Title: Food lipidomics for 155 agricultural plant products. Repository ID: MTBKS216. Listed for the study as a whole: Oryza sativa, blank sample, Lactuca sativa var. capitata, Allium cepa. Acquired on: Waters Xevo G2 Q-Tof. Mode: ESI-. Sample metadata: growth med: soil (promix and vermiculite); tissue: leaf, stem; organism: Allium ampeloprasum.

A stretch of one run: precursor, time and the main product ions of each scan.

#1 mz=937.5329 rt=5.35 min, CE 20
peak 111.0293 2 | peak 394.2549 1 | peak 482.2093 1 | peak 483.2188 1 | peak 489.4064 1 | peak 495.2323 1 | peak 519.1901 1 | peak 525.2015 1 | peak 526.1818 15 | peak 527.1809 12 | peak 528.1796 2 | peak 537.2264 2 | peak 539.1930 2 | peak 540.0485 1 | peak 540.2056 7 | peak 541.2087 25 | peak 542.2047 14 | peak 542.2252 7 | peak 542.3605 2 | peak 542.4659 4 | peak 543.2217 4 | peak 555.2228 1 | peak 565.1754 1 | peak 570.9651 1 | peak 580.1634 1 | peak 612.2245 6 | peak 613.2236 8 | peak 614.2228 3 | peak 615.2321 1 | peak 891.5403 9 | peak 892.5291 4 | peak 893.5079 2 | peak 893.5739 3 | peak 896.5824 1 | peak 925.3257 1 | peak 937.5302 100

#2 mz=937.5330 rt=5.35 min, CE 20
peak 110.0676 1 | peak 468.1793 1 | peak 483.1907 3 | peak 495.1768 1 | peak 504.3422 3 | peak 509.1908 2 | peak 509.3004 3 | peak 519.6957 1 | peak 526.1873 11 | peak 527.1866 3 | peak 528.1820 2 | peak 537.2200 1 | peak 539.1982 3 | peak 540.2028 8 | peak 541.2137 31 | peak 541.4839 2 | peak 542.2123 7 | peak 543.1978 3 | peak 560.7621 1 | peak 563.1945 1 | peak 564.2233 1 | peak 592.9037 1 | peak 595.2083 7 | peak 599.2161 1 | peak 612.2234 13 | peak 613.2332 3 | peak 614.2330 2 | peak 616.2457 2 | peak 863.4424 1 | peak 891.5161 5 | peak 892.5248 4 | peak 893.4987 1 | peak 893.5546 1 | peak 923.8666 3 | peak 928.7048 1 | peak 937.5342 100

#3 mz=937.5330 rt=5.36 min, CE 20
peak 223.2240 3 | peak 249.9039 1 | peak 445.5041 1 | peak 494.7361 1 | peak 510.1667 1 | peak 526.1434 1 | peak 526.1898 7 | peak 527.1976 4 | peak 528.1545 2 | peak 535.1966 1 | peak 536.2298 2 | peak 538.2047 1 | peak 539.1766 1 | peak 539.2106 1 | peak 540.2117 9 | peak 541.2000 19 | peak 542.2167 14 | peak 543.2040 7 | peak 548.0776 2 | peak 556.1094 1 | peak 562.3453 1 | peak 568.2358 1 | peak 595.2179 2 | peak 600.2126 1 | peak 612.1869 1 | peak 613.2261 2 | peak 633.0965 1 | peak 815.5244 1 | peak 891.5173 8 | peak 891.5652 3 | peak 892.5270 4 | peak 893.5687 4 | peak 894.5140 1 | peak 894.5699 1 | peak 935.4041 1 | peak 937.5376 100

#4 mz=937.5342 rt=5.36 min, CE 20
peak 262.9117 1 | peak 282.0957 1 | peak 366.3067 1 | peak 520.2051 2 | peak 526.1992 5 | peak 527.1906 6 | peak 528.1779 2 | peak 529.1836 2 | peak 536.2232 2 | peak 537.1925 1 | peak 539.2239 2 | peak 540.2038 7 | peak 540.7999 1 | peak 541.2130 17 | peak 542.2247 4 | peak 543.2084 5 | peak 563.1769 1 | peak 563.2044 1 | peak 563.7562 2 | peak 564.1607 2 | peak 599.1924 1 | peak 599.2139 3 | peak 612.2082 5 | peak 613.2021 1 | peak 613.2301 1 | peak 613.2806 1 | peak 614.2235 4 | peak 717.9807 1 | peak 853.6627 2 | peak 879.5659 1 | peak 891.5363 4 | peak 891.8711 5 | peak 892.5039 1 | peak 892.5628 1 | peak 893.5499 6 | peak 937.5321 100

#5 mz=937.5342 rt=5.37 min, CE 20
peak 295.2420 2 | peak 336.2640 1 | peak 434.0727 1 | peak 435.3592 2 | peak 443.2121 1 | peak 467.1616 1 | peak 468.1956 1 | peak 469.1666 2 | peak 483.2079 1 | peak 508.2089 1 | peak 526.1764 15 | peak 527.1215 1 | peak 527.2102 1 | peak 528.1880 2 | peak 540.1884 8 | peak 541.2061 31 | peak 541.5488 3 | peak 542.2154 13 | peak 553.2125 2 | peak 555.2243 5 | peak 563.2158 1 | peak 581.2131 1 | peak 596.2338 1 | peak 612.2286 9 | peak 613.2082 5 | peak 891.5377 6 | peak 892.5412 6 | peak 893.5269 3 | peak 895.5463 1 | peak 919.6568 1 | peak 937.5368 100

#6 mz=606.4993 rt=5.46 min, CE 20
peak 178.8366 100

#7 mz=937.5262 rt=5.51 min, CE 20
peak 467.1887 1 | peak 468.1935 1 | peak 483.1955 3 | peak 495.2174 1 | peak 508.6933 1 | peak 526.1881 5 | peak 527.1924 2 | peak 528.1893 2 | peak 536.2241 1 | peak 537.2186 1 | peak 538.2364 1 | peak 539.1931 1 | peak 540.2039 6 | peak 540.2769 2 | peak 541.2064 20 | peak 542.2097 11 | peak 543.2056 5 | peak 554.2252 1 | peak 556.2397 1 | peak 612.2266 4 | peak 613.2393 5 | peak 614.2463 1 | peak 878.5078 1 | peak 890.5031 1 | peak 891.4685 1 | peak 891.5289 7 | peak 891.5707 2 | peak 892.5521 3 | peak 893.5320 1 | peak 895.5511 1 | peak 937.5345 100

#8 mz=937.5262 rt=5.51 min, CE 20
peak 483.1808 1 | peak 483.2164 3 | peak 509.2225 1 | peak 519.2092 1 | peak 526.1855 13 | peak 527.1900 4 | peak 528.1963 1 | peak 536.2042 1 | peak 537.2036 1 | peak 538.2208 1 | peak 539.2012 1 | peak 540.2097 5 | peak 540.2487 1 | peak 541.2084 21 | peak 541.3145 1 | peak 542.2081 10 | peak 543.2125 8 | peak 544.2187 1 | peak 544.4814 1 | peak 553.2250 2 | peak 556.2197 1 | peak 581.1986 1 | peak 595.2121 1 | peak 606.1110 1 | peak 612.2094 2 | peak 612.2554 1 | peak 613.2303 2 | peak 614.2360 2 | peak 615.2547 1 | peak 815.4888 1 | peak 891.4833 1 | peak 891.5424 5 | peak 892.5330 2 | peak 893.5248 4 | peak 922.6691 1 | peak 937.5295 100

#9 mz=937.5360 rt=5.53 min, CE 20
peak 466.5269 1 | peak 483.2146 1 | peak 509.1885 1 | peak 526.1857 11 | peak 527.1934 4 | peak 528.1916 2 | peak 537.2235 1 | peak 538.2320 1 | peak 539.1919 1 | peak 540.2078 6 | peak 541.2082 36 | peak 542.2163 13 | peak 543.2252 6 | peak 554.2128 1 | peak 555.2232 2 | peak 556.2202 2 | peak 563.2561 1 | peak 568.2230 1 | peak 612.2365 6 | peak 613.2275 3 | peak 614.2292 5 | peak 615.2299 1 | peak 891.5341 9 | peak 892.5109 4 | peak 893.5141 1 | peak 894.5325 2 | peak 937.5349 100

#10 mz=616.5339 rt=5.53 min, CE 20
peak 570.5320 100

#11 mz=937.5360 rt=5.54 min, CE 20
peak 484.2191 1 | peak 492.8093 1 | peak 509.2180 1 | peak 522.1794 1 | peak 526.1865 12 | peak 527.1918 8 | peak 528.1852 2 | peak 537.2000 1 | peak 539.2043 2 | peak 540.1963 8 | peak 541.1472 1 | peak 541.2090 25 | peak 542.2103 15 | peak 542.2604 1 | peak 543.1906 3 | peak 543.2357 1 | peak 543.5399 1 | peak 557.2197 1 | peak 563.1771 1 | peak 581.2192 1 | peak 595.2214 1 | peak 612.2324 7 | peak 613.2359 3 | peak 614.2361 1 | peak 891.5375 8 | peak 892.5138 3 | peak 892.5617 4 | peak 893.5297 2 | peak 894.5615 3 | peak 937.5334 100

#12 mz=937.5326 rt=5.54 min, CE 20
peak 467.3169 1 | peak 467.3687 2 | peak 468.1751 1 | peak 484.2207 2 | peak 525.1812 1 | peak 526.1849 15 | peak 527.1884 3 | peak 527.2263 1 | peak 528.1893 2 | peak 529.1921 1 | peak 537.2049 1 | peak 537.2398 1 | peak 539.1974 2 | peak 540.1962 5 | peak 541.2102 26 | peak 542.1582 1 | peak 542.2121 12 | peak 543.2083 6 | peak 555.2362 1 | peak 556.2140 1 | peak 571.6309 3 | peak 590.6676 1 | peak 612.2246 4 | peak 613.1994 4 | peak 613.2656 1 | peak 614.2302 4 | peak 615.2203 1 | peak 815.4970 1 | peak 891.5328 7 | peak 892.5255 5 | peak 893.5226 3 | peak 922.9850 1 | peak 937.5296 100

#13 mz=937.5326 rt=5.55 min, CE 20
peak 287.9324 1 | peak 483.2104 2 | peak 526.1878 10 | peak 527.1904 6 | peak 528.1658 1 | peak 528.1927 1 | peak 536.2073 1 | peak 538.2086 1 | peak 540.1989 7 | peak 541.2119 29 | peak 542.2177 10 | peak 543.2087 3 | peak 553.2108 1 | peak 555.2338 1 | peak 562.7234 1 | peak 563.1860 1 | peak 569.2277 1 | peak 580.2100 1 | peak 599.2206 1 | peak 612.2195 4 | peak 613.2225 3 | peak 614.2326 3 | peak 615.2283 1 | peak 794.1810 1 | peak 850.5400 1 | peak 876.3918 2 | peak 891.5241 8 | peak 892.5323 6 | peak 893.5207 2 | peak 893.5578 1 | peak 894.5470 1 | peak 937.5331 100

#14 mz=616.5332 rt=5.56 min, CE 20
peak 597.5246 100

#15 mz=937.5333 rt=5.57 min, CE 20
peak 468.1828 1 | peak 495.3394 2 | peak 526.1854 16 | peak 527.1880 6 | peak 528.1694 1 | peak 538.2355 5 | peak 540.1949 6 | peak 541.2078 35 | peak 542.2200 19 | peak 543.2077 6 | peak 560.6473 2 | peak 563.2000 3 | peak 582.2231 1 | peak 595.2224 1 | peak 612.1990 3 | peak 612.2331 2 | peak 613.2305 5 | peak 614.2226 2 | peak 891.5425 8 | peak 892.5446 4 | peak 893.5342 2 | peak 921.9922 1 | peak 937.5320 100

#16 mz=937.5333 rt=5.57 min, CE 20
peak 484.2014 1 | peak 526.1915 10 | peak 527.1992 4 | peak 528.1807 4 | peak 531.7748 5 | peak 537.2051 1 | peak 539.2041 2 | peak 540.2004 10 | peak 541.2075 45 | peak 542.2040 9 | peak 543.2181 4 | peak 554.2078 2 | peak 568.1981 1 | peak 580.1680 1 | peak 595.2485 1 | peak 612.2102 4 | peak 613.2224 5 | peak 614.2536 1 | peak 615.2811 1 | peak 839.3864 1 | peak 891.5361 14 | peak 892.4879 1 | peak 892.5446 2 | peak 893.5468 2 | peak 935.5096 1 | peak 937.5335 100

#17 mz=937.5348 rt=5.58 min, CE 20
peak 357.9334 1 | peak 450.5172 1 | peak 468.1809 1 | peak 481.1696 1 | peak 503.3349 3 | peak 504.4277 1 | peak 507.1820 1 | peak 511.1738 1 | peak 526.1851 21 | peak 527.1868 6 | peak 528.1844 2 | peak 528.2104 1 | peak 529.1915 1 | peak 536.1985 1 | peak 537.2194 2 | peak 540.2010 7 | peak 541.2086 34 | peak 542.2137 21 | peak 543.2137 11 | peak 553.2003 1 | peak 554.2127 2 | peak 555.2157 2 | peak 563.2294 1 | peak 585.2034 2 | peak 589.6237 1 | peak 592.7870 1 | peak 595.2109 1 | peak 612.2071 1 | peak 613.2398 1 | peak 614.2322 2 | peak 615.2225 1 | peak 850.4989 1 | peak 891.5245 6 | peak 892.5289 11 | peak 893.5292 5 | peak 937.5323 100

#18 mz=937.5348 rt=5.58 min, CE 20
peak 161.8016 4 | peak 468.1799 1 | peak 483.1902 1 | peak 509.1744 1 | peak 526.1853 7 | peak 527.1851 6 | peak 528.1869 2 | peak 537.2071 2 | peak 539.1989 2 | peak 540.2048 10 | peak 541.2108 33 | peak 542.2007 12 | peak 542.2278 5 | peak 543.2183 4 | peak 544.2208 3 | peak 553.2025 1 | peak 555.2217 1 | peak 556.2399 1 | peak 612.2105 2 | peak 612.2579 1 | peak 613.2205 3 | peak 613.2552 2 | peak 614.2415 2 | peak 615.2243 1 | peak 675.7996 2 | peak 849.5052 1 | peak 859.5167 1 | peak 891.4872 1 | peak 891.5319 4 | peak 892.5164 5 | peak 893.5391 3 | peak 923.4557 2 | peak 932.8246 1 | peak 937.5354 100

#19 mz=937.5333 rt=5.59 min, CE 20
peak 101.1324 1 | peak 137.0084 1 | peak 512.2300 1 | peak 521.2180 1 | peak 526.1843 10 | peak 527.1860 8 | peak 528.1672 2 | peak 528.2022 1 | peak 537.1769 1 | peak 539.2148 1 | peak 540.1998 8 | peak 540.2443 1 | peak 541.1699 4 | peak 541.2137 29 | peak 542.2104 13 | peak 542.2510 3 | peak 543.2058 3 | peak 546.3308 1 | peak 554.2084 1 | peak 565.7336 1 | peak 570.1904 1 | peak 581.1967 1 | peak 612.2381 4 | peak 613.2128 5 | peak 613.2535 4 | peak 614.2281 2 | peak 615.4673 3 | peak 628.2673 3 | peak 733.3557 1 | peak 847.6953 1 | peak 849.5156 1 | peak 891.5082 6 | peak 891.5637 2 | peak 892.5346 7 | peak 893.5229 4 | peak 937.5320 100

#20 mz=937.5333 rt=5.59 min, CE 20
peak 404.3751 2 | peak 467.1707 3 | peak 526.1196 1 | peak 526.1912 12 | peak 527.1810 7 | peak 528.2179 2 | peak 536.1997 2 | peak 539.1586 1 | peak 539.2130 2 | peak 540.1732 2 | peak 540.1981 3 | peak 540.2415 1 | peak 541.2101 36 | peak 542.2184 7 | peak 543.2132 2 | peak 563.1752 1 | peak 563.2172 1 | peak 568.1238 2 | peak 580.2219 1 | peak 582.2372 2 | peak 583.2065 2 | peak 595.2233 2 | peak 597.2352 1 | peak 612.1699 1 | peak 612.2265 9 | peak 613.2368 5 | peak 614.2275 1 | peak 761.5701 1 | peak 891.5275 2 | peak 891.5845 3 | peak 892.5148 8 | peak 893.5142 4 | peak 937.5272 100

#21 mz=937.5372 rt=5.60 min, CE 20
peak 365.6997 1 | peak 381.8974 2 | peak 383.9675 2 | peak 466.5179 1 | peak 468.1741 2 | peak 476.0451 1 | peak 483.2019 2 | peak 524.7758 1 | peak 526.1784 13 | peak 527.1878 12 | peak 535.2030 1 | peak 537.2535 1 | peak 540.2218 2 | peak 541.1594 1 | peak 541.2062 17 | peak 542.2134 18 | peak 542.2938 1 | peak 543.1923 3 | peak 543.2382 1 | peak 544.1671 1 | peak 551.4007 1 | peak 563.2112 1 | peak 580.1815 1 | peak 582.2073 4 | peak 599.2130 1 | peak 612.2313 6 | peak 613.2221 6 | peak 614.2456 2 | peak 793.5576 1 | peak 878.5236 1 | peak 891.5275 6 | peak 892.5485 4 | peak 893.4639 1 | peak 893.5497 2 | peak 935.5425 1 | peak 937.5392 100

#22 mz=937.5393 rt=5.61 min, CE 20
peak 394.3669 2 | peak 524.6038 1 | peak 526.1504 2 | peak 526.1921 12 | peak 527.1962 11 | peak 528.1711 6 | peak 536.2189 1 | peak 539.1937 1 | peak 540.2086 4 | peak 541.2034 50 | peak 542.1795 2 | peak 542.2251 6 | peak 542.8073 1 | peak 543.2025 9 | peak 544.3472 2 | peak 553.2044 1 | peak 556.2081 1 | peak 564.1971 2 | peak 568.3563 1 | peak 571.2402 1 | peak 572.2139 1 | peak 595.2065 6 | peak 597.2246 2 | peak 599.2150 1 | peak 611.2104 2 | peak 612.2346 3 | peak 613.2116 8 | peak 614.2276 4 | peak 768.3974 1 | peak 778.7624 2 | peak 891.5245 13 | peak 892.5316 2 | peak 893.5150 1 | peak 893.5756 2 | peak 894.5579 3 | peak 937.5300 100

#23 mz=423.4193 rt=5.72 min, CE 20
peak 405.4123 3 | peak 418.9236 1 | peak 423.4249 100

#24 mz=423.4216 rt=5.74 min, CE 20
peak 179.4572 5 | peak 279.7444 2 | peak 423.4240 100

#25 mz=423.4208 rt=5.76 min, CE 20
peak 159.9336 1 | peak 405.4088 2 | peak 406.4072 2 | peak 413.6979 1 | peak 423.4247 100

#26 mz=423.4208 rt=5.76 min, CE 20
peak 203.8732 2 | peak 423.4159 100

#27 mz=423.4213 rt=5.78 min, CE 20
peak 180.8406 2 | peak 406.1690 1 | peak 423.4243 100

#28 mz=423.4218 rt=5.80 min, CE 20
peak 163.4680 2 | peak 423.4203 100

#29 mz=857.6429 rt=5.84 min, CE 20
peak 103.9430 10 | peak 127.0853 9 | peak 193.9043 15 | peak 257.2482 10 | peak 269.1139 11 | peak 279.2265 10 | peak 355.3458 37 | peak 702.2192 9 | peak 784.4898 17 | peak 812.6062 11 | peak 823.1324 9 | peak 847.6229 9 | peak 857.6343 100

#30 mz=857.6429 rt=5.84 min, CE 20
peak 113.0218 27 | peak 255.2384 30 | peak 279.0028 28 | peak 320.3118 45 | peak 353.3511 100 | peak 381.4441 39 | peak 490.3461 49 | peak 810.4148 27

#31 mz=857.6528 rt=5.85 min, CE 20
peak 304.1609 9 | peak 353.3543 35 | peak 455.7028 11 | peak 489.3434 23 | peak 490.3365 21 | peak 539.9261 13 | peak 740.3821 12 | peak 821.2843 14 | peak 857.6406 100

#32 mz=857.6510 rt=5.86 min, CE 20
peak 204.9920 18 | peak 255.2268 40 | peak 279.2385 56 | peak 311.2888 21 | peak 312.2999 55 | peak 353.3272 48 | peak 355.3488 18 | peak 367.3532 15 | peak 439.4279 20 | peak 769.5939 99 | peak 798.5740 29 | peak 799.6289 19 | peak 831.6548 100 | peak 832.6152 27 | peak 843.4292 25 | peak 856.0670 15

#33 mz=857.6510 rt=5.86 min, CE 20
peak 354.3514 22 | peak 489.3194 32 | peak 770.5958 28 | peak 797.5962 29 | peak 856.1349 28 | peak 857.6546 100

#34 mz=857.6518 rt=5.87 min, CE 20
peak 196.9144 49 | peak 354.3473 46 | peak 415.2431 16 | peak 476.1886 19 | peak 769.5723 75 | peak 771.5630 19 | peak 800.3697 18 | peak 855.7404 18 | peak 857.6565 100

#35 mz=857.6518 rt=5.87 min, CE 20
peak 102.9296 41 | peak 152.9948 58 | peak 265.8509 41 | peak 279.2340 22 | peak 353.3335 25 | peak 396.4108 29 | peak 404.1096 30 | peak 489.3363 22 | peak 490.3460 31 | peak 508.3405 39 | peak 770.5759 100 | peak 796.7788 25

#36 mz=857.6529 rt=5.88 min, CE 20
peak 101.0226 6 | peak 124.1062 7 | peak 152.9931 12 | peak 171.8794 7 | peak 305.7279 11 | peak 353.3417 8 | peak 353.3689 7 | peak 507.3574 13 | peak 675.3730 13 | peak 711.1883 8 | peak 780.6065 100 | peak 780.7516 6 | peak 797.5791 6 | peak 821.6024 8 | peak 822.5832 8 | peak 826.5907 8 | peak 831.6185 10 | peak 832.6467 12 | peak 833.6635 10 | peak 842.6281 18 | peak 847.6318 6 | peak 857.6526 67

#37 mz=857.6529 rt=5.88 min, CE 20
peak 152.9943 75 | peak 255.2344 11 | peak 279.2321 54 | peak 353.3271 22 | peak 490.3400 10 | peak 508.3385 26 | peak 576.2317 11 | peak 769.5842 10 | peak 772.5945 13 | peak 857.6649 100

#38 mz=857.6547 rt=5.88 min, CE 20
peak 156.0479 98 | peak 178.8357 46 | peak 183.0125 38 | peak 189.0994 32 | peak 189.1648 25 | peak 279.2274 21 | peak 353.3269 29 | peak 353.3518 58 | peak 406.9283 24 | peak 490.3408 22 | peak 769.5906 100 | peak 771.5701 32 | peak 857.6496 24

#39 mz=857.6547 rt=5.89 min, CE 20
peak 110.9856 27 | peak 147.8749 40 | peak 152.9881 25 | peak 279.2385 70 | peak 353.3446 45 | peak 354.3544 38 | peak 489.3351 67 | peak 490.3380 29 | peak 507.3329 52 | peak 746.9333 30 | peak 769.5705 100 | peak 798.4093 27 | peak 857.6534 98

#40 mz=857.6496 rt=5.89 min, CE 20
peak 137.0417 25 | peak 183.0067 55 | peak 279.2278 78 | peak 399.2795 19 | peak 490.3289 59 | peak 740.5423 97 | peak 769.5626 62 | peak 786.4856 29 | peak 799.3426 22 | peak 825.6183 17 | peak 827.5872 29 | peak 831.6504 42 | peak 832.6527 48 | peak 842.5366 28 | peak 849.6143 17 | peak 857.6545 100
